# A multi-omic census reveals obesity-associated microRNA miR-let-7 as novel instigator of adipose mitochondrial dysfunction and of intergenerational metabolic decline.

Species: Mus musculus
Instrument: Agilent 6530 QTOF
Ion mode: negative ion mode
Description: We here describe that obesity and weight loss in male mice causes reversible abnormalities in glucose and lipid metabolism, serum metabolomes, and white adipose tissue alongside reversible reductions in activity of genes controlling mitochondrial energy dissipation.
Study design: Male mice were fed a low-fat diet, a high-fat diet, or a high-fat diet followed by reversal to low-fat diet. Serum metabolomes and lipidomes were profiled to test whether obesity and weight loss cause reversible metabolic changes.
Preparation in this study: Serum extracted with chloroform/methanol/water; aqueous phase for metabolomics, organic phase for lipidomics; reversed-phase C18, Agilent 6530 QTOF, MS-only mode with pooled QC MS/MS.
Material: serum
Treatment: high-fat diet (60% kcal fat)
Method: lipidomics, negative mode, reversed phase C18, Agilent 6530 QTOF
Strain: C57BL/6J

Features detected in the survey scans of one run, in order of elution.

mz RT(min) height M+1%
1079.983 11.88 1.3e3 -
241.095 11.88 1.1e3 -
181.070 11.88 1.1e3 -
657.021 11.88 1.1e3 -
983.003 11.89 2.0e3 -
219.008 11.89 1.6e3 -
308.006 11.89 1.4e3 -
270.094 11.89 1.1e3 -
909.003 11.89 1.1e3 -
217.125 11.90 2.3e3 -
529.014 11.90 1.9e3 -
551.217 11.90 1.6e3 -
1018.995 11.90 1.1e3 -
253.035 11.91 2.5e3 -
202.032 11.91 1.2e3 -
381.165 11.91 1.2e3 -
226.000 11.92 1.5e3 -
997.007 11.92 1.2e3 -
151.000 11.92 1.2e3 -
239.004 11.92 1.2e3 -
337.233 11.93 1.3e3 -
486.988 11.93 1.1e3 -
142.120 11.94 1.3e3 -
396.989 11.94 1.3e3 -
403.122 11.94 1.2e3 -
627.219 11.94 1.2e3 -
612.315 11.94 1.1e3 -
642.997 11.95 1.8e3 -
895.010 11.95 1.3e3 -
456.028 11.95 1.1e3 -
159.079 11.96 2.6e3 -
663.040 11.96 1.7e3 -
629.020 11.96 1.4e3 -
352.217 11.96 1.2e3 -
156.031 11.96 1.1e3 -
523.001 11.96 1.8e3 -
225.997 11.96 1.7e3 -
155.028 11.96 1.6e3 -
297.085 11.96 1.5e3 -
271.089 11.96 1.2e3 -
283.034 11.97 3.4e3 -
301.009 11.97 1.2e3 -
467.010 11.97 1.1e3 -
170.009 11.97 1.1e3 -
881.025 11.97 1.1e3 -
482.154 11.98 1.5e3 -
769.004 11.98 1.3e3 -
101.000 11.99 2.2e3 -
234.978 11.99 1.1e3 -
221.002 12.01 1.4e3 -
415.309 12.01 1.2e3 -
282.254 12.01 1.6e3 -
217.125 12.02 2.3e3 -
198.977 12.02 2.1e3 -
375.181 12.02 1.5e3 -
382.137 12.02 1.2e3 -
1037.015 12.03 2.1e3 -
253.034 12.03 2.0e3 -
421.160 12.03 1.4e3 -
270.091 12.03 1.2e3 -
702.029 12.03 1.1e3 -
203.033 12.04 2.0e3 -
814.996 12.04 1.3e3 -
195.083 12.04 1.1e3 -
937.010 12.04 1.1e3 -
174.005 12.05 1.7e3 -
155.003 12.06 2.9e3 -
423.130 12.06 1.5e3 -
212.102 12.06 1.1e3 -
657.020 12.06 1.1e3 -
1062.007 12.06 1.1e3 -
374.997 12.06 2.2e3 -
528.985 12.06 1.8e3 -
449.017 12.06 1.5e3 -
299.149 12.06 1.3e3 -
297.088 12.06 1.3e3 -
212.098 12.06 1.1e3 -
226.985 12.06 1.1e3 -
181.072 12.07 1.2e3 -
447.021 12.08 2.9e3 -
471.033 12.08 2.0e3 -
227.203 12.08 1.1e3 -
478.994 12.09 1.3e3 -
486.994 12.09 1.1e3 -
375.181 12.10 1.8e3 -
422.994 12.10 1.2e3 -
384.999 12.10 1.1e3 -
551.218 12.11 1.7e3 -
301.007 12.11 1.5e3 -
958.974 12.12 1.1e3 -
423.129 12.13 1.5e3 -
219.012 12.13 1.3e3 -
711.014 12.13 1.3e3 -
469.207 12.14 2.0e3 -
529.017 12.14 1.8e3 -
309.178 12.14 1.7e3 -
337.231 12.14 1.4e3 -
340.127 12.14 1.4e3 -
203.106 12.14 1.1e3 -
219.007 12.14 1.1e3 -
520.971 12.15 2.2e3 -
1080.979 12.15 1.4e3 -
718.017 12.15 1.3e3 -
274.966 12.15 1.2e3 -
440.998 12.16 1.9e3 -
209.007 12.16 1.9e3 -
745.029 12.16 1.5e3 -
301.013 12.16 1.4e3 -
733.002 12.16 1.3e3 -
297.085 12.16 1.2e3 -
447.032 12.16 3.0e3 -
282.979 12.16 1.8e3 -
256.241 12.16 1.8e3 -
547.019 12.16 1.3e3 -
389.292 12.17 1.6e3 -
142.119 12.17 1.3e3 -
711.021 12.17 1.2e3 -
381.232 12.17 1.1e3 -
233.032 12.17 1.1e3 -
240.982 12.18 2.0e3 -
311.168 12.18 1.5e3 -
139.010 12.18 1.2e3 -
270.094 12.19 1.2e3 -
827.011 12.19 1.1e3 -
171.137 12.19 1.1e3 -
889.000 12.19 1.1e3 -
155.028 12.20 1.6e3 -
197.965 12.20 1.4e3 -
400.148 12.21 2.0e3 -
1031.000 12.21 1.3e3 -
373.204 12.21 1.2e3 -
456.026 12.21 1.1e3 -
217.120 12.22 2.1e3 -
241.095 12.22 1.2e3 -
198.978 12.23 2.3e3 -
663.035 12.23 1.7e3 -
146.972 12.23 1.5e3 -
482.152 12.23 1.4e3 -
1125.030 12.24 1.1e3 -
775.013 12.25 1.2e3 -
294.184 12.25 1.1e3 -
161.048 12.25 1.1e3 -
284.270 12.25 1.1e3 -
239.002 12.25 1.7e3 -
687.005 12.25 1.7e3 -
192.963 12.25 1.2e3 -
932.987 12.25 1.1e3 -
155.008 12.26 3.2e3 -
611.013 12.26 1.9e3 -
422.998 12.26 1.2e3 -
297.247 12.26 1.2e3 -
611.005 12.27 1.8e3 -
146.975 12.27 1.3e3 -
337.235 12.27 1.2e3 -
142.120 12.28 1.6e3 -
226.984 12.28 1.1e3 -
292.031 12.28 1.1e3 -
155.081 12.29 1.1e3 -
212.100 12.29 1.1e3 -
478.989 12.30 1.5e3 -
202.034 12.30 1.3e3 -
403.122 12.30 1.3e3 -
482.156 12.30 1.2e3 -
650.996 12.31 1.4e3 -
311.173 12.31 1.4e3 -
704.013 12.31 1.2e3 -
947.014 12.32 1.2e3 -
195.088 12.32 1.1e3 -
449.012 12.33 1.7e3 -
821.009 12.33 1.1e3 -
101.020 12.34 1.7e3 -
219.011 12.34 1.4e3 -
908.997 12.34 1.1e3 -
283.037 12.35 2.9e3 -
1080.982 12.35 1.2e3 -
227.205 12.35 1.1e3 -
865.024 12.36 1.6e3 -
301.009 12.36 1.4e3 -
775.006 12.36 1.2e3 -
139.008 12.36 1.2e3 -
169.062 12.36 1.1e3 -
636.016 12.37 1.5e3 -
1031.005 12.37 1.2e3 -
711.013 12.37 1.1e3 -
311.166 12.38 1.4e3 -
489.289 12.38 1.2e3 -
438.969 12.39 2.2e3 -
219.008 12.39 1.5e3 -
401.133 12.39 1.4e3 -
859.015 12.39 1.1e3 -
538.028 12.39 1.1e3 -
159.080 12.40 2.5e3 -
613.011 12.40 2.0e3 -
203.035 12.40 1.4e3 -
726.982 12.40 1.1e3 -
100.999 12.41 2.3e3 -
627.217 12.41 1.1e3 -
308.003 12.42 1.8e3 -
155.029 12.42 1.7e3 -
793.015 12.42 1.1e3 -
769.007 12.44 1.3e3 -
353.214 12.44 1.2e3 -
529.010 12.45 1.9e3 -
745.026 12.45 1.4e3 -
775.011 12.45 1.1e3 -
202.040 12.46 1.2e3 -
253.035 12.47 2.4e3 -
611.010 12.47 1.9e3 -
233.032 12.47 1.2e3 -
256.238 12.48 1.7e3 -
285.028 12.48 1.1e3 -
704.004 12.48 1.1e3 -
438.971 12.49 2.4e3 -
241.097 12.49 1.2e3 -
657.019 12.49 1.2e3 -
300.012 12.50 2.9e3 -
239.000 12.50 1.5e3 -
169.064 12.51 1.2e3 -
198.042 12.51 1.2e3 -
128.036 12.51 1.1e3 -
469.206 12.52 2.6e3 -
271.089 12.52 1.5e3 -
202.036 12.52 1.4e3 -
1012.987 12.52 1.2e3 -
793.010 12.52 1.2e3 65
301.014 12.52 1.2e3 -
374.998 12.53 1.8e3 -
209.009 12.53 1.7e3 -
226.985 12.53 1.2e3 -
403.124 12.53 1.1e3 -
203.035 12.54 1.5e3 -
179.059 12.54 1.4e3 -
233.035 12.54 1.2e3 -
401.139 12.54 1.1e3 -
337.233 12.54 1.3e3 -
921.026 12.54 1.3e3 -
139.012 12.54 1.2e3 -
456.023 12.54 1.2e3 -
551.219 12.55 2.0e3 -
421.157 12.55 1.4e3 -
486.989 12.55 1.2e3 -
909.010 12.55 1.1e3 -
340.126 12.55 1.1e3 -
367.014 12.55 1.1e3 -
446.209 12.56 1.6e3 -
375.179 12.56 1.5e3 -
745.034 12.56 1.4e3 -
225.029 12.57 1.6e3 -
311.171 12.57 1.4e3 -
423.123 12.58 1.5e3 -
142.118 12.58 1.4e3 -
159.080 12.59 2.4e3 -
319.231 12.59 1.4e3 -
285.034 12.59 1.1e3 -
440.999 12.59 2.0e3 -
921.034 12.59 1.3e3 -
239.002 12.59 1.3e3 -
139.010 12.59 1.2e3 -
551.285 12.60 1.2e3 -
359.188 12.60 1.1e3 -
769.003 12.61 1.4e3 -
745.024 12.61 1.4e3 -
528.985 12.62 1.9e3 -
181.068 12.62 1.2e3 -
353.208 12.63 1.4e3 -
482.152 12.63 1.4e3 -
261.137 12.63 1.1e3 -
341.111 12.64 2.1e3 -
1119.023 12.64 1.2e3 -
851.003 12.64 1.1e3 -
219.006 12.64 1.1e3 -
271.090 12.64 1.6e3 -
301.015 12.64 1.4e3 -
102.937 12.64 1.3e3 -
225.026 12.65 2.1e3 -
633.235 12.65 1.4e3 -
367.029 12.66 1.2e3 -
1012.993 12.66 1.2e3 -
221.002 12.67 1.7e3 -
446.203 12.67 1.6e3 -
301.009 12.67 1.5e3 -
827.020 12.67 1.3e3 -
289.033 12.67 1.1e3 -
531.011 12.68 1.7e3 -
286.188 12.68 1.3e3 -
1119.032 12.68 1.1e3 -
1080.985 12.68 1.1e3 -
423.128 12.69 1.4e3 -
711.021 12.69 1.4e3 -
170.010 12.69 1.2e3 -
202.033 12.69 1.2e3 -
650.991 12.69 1.3e3 -
594.978 12.69 1.2e3 -
489.293 12.69 1.1e3 -
113.074 12.70 2.9e3 -
529.017 12.70 2.0e3 -
297.087 12.70 1.5e3 -
356.968 12.71 1.7e3 -
155.031 12.72 2.0e3 -
303.003 12.72 1.2e3 -
353.212 12.72 1.1e3 -
101.000 12.73 2.2e3 -
363.250 12.73 1.1e3 -
417.038 12.74 2.8e3 -
101.019 12.74 1.8e3 -
421.160 12.74 1.1e3 -
523.003 12.74 1.8e3 60
469.205 12.75 2.7e3 -
520.969 12.76 2.4e3 -
282.254 12.76 1.6e3 -
465.017 12.76 1.5e3 -
271.091 12.77 1.4e3 -
792.861 12.77 1.4e3 -
299.148 12.77 1.3e3 -
528.982 12.78 2.2e3 -
282.979 12.78 2.1e3 -
308.006 12.78 1.5e3 -
449.017 12.78 1.4e3 -
241.098 12.78 1.3e3 -
359.185 12.78 1.2e3 -
363.987 12.78 1.1e3 -
159.080 12.79 2.6e3 -
695.009 12.79 1.8e3 -
101.021 12.79 1.7e3 -
687.004 12.79 1.7e3 -
895.011 12.79 1.4e3 -
401.135 12.79 1.3e3 -
527.994 12.79 1.2e3 -
389.291 12.80 1.4e3 -
376.103 12.80 1.3e3 -
486.995 12.80 1.2e3 -
857.010 12.80 1.2e3 -
464.137 12.81 1.6e3 -
422.995 12.81 1.3e3 -
169.061 12.82 1.2e3 -
793.016 12.82 1.2e3 -
203.108 12.83 1.3e3 -
447.019 12.83 2.9e3 -
146.972 12.83 1.5e3 -
622.007 12.83 1.2e3 -
227.203 12.83 1.2e3 -
529.010 12.84 2.1e3 -
225.027 12.84 1.9e3 -
301.012 12.84 1.7e3 -
146.974 12.84 1.4e3 -
289.030 12.84 1.1e3 -
568.995 12.84 1.1e3 -
195.085 12.85 1.3e3 -
219.010 12.86 1.2e3 -
225.999 12.87 2.1e3 -
181.072 12.87 1.3e3 -
212.100 12.87 1.1e3 -
977.012 12.87 1.1e3 -
113.074 12.88 3.2e3 -
151.002 12.88 1.4e3 -
421.157 12.88 1.1e3 -
256.239 12.88 1.6e3 -
239.001 12.88 1.3e3 -
283.034 12.89 3.2e3 -
611.008 12.89 2.0e3 -
446.981 12.90 2.6e3 -
465.016 12.90 1.3e3 -
139.010 12.90 1.3e3 -
375.177 12.90 1.3e3 -
373.204 12.90 1.2e3 -
423.128 12.91 1.3e3 -
447.033 12.92 3.1e3 -
171.101 12.92 1.1e3 -
400.146 12.93 1.4e3 -
240.982 12.94 2.4e3 -
308.006 12.94 1.6e3 -
522.998 12.94 1.6e3 -
446.209 12.94 1.5e3 -
155.003 12.95 2.7e3 -
611.012 12.95 2.0e3 -
857.008 12.95 1.1e3 -
197.965 12.96 1.5e3 -
198.042 12.96 1.1e3 -
159.080 12.97 2.5e3 -
101.000 12.97 2.3e3 -
850.999 12.97 1.1e3 -
113.074 12.98 2.9e3 -
695.013 12.98 1.8e3 -
687.001 12.98 1.5e3 -
650.994 12.98 1.3e3 -
962.052 12.98 1.3e3 -
445.990 12.98 1.1e3 -
365.031 12.98 2.6e3 -
487.307 12.98 1.8e3 -
775.011 12.98 1.5e3 -
327.117 12.98 1.2e3 -
363.139 12.98 1.1e3 -
921.029 12.99 1.3e3 -
146.971 13.00 1.8e3 -
865.028 13.00 1.5e3 -
352.214 13.00 1.4e3 -
241.097 13.00 1.3e3 -
896.993 13.00 1.2e3 -
745.034 13.01 1.6e3 -
792.862 13.01 1.5e3 -
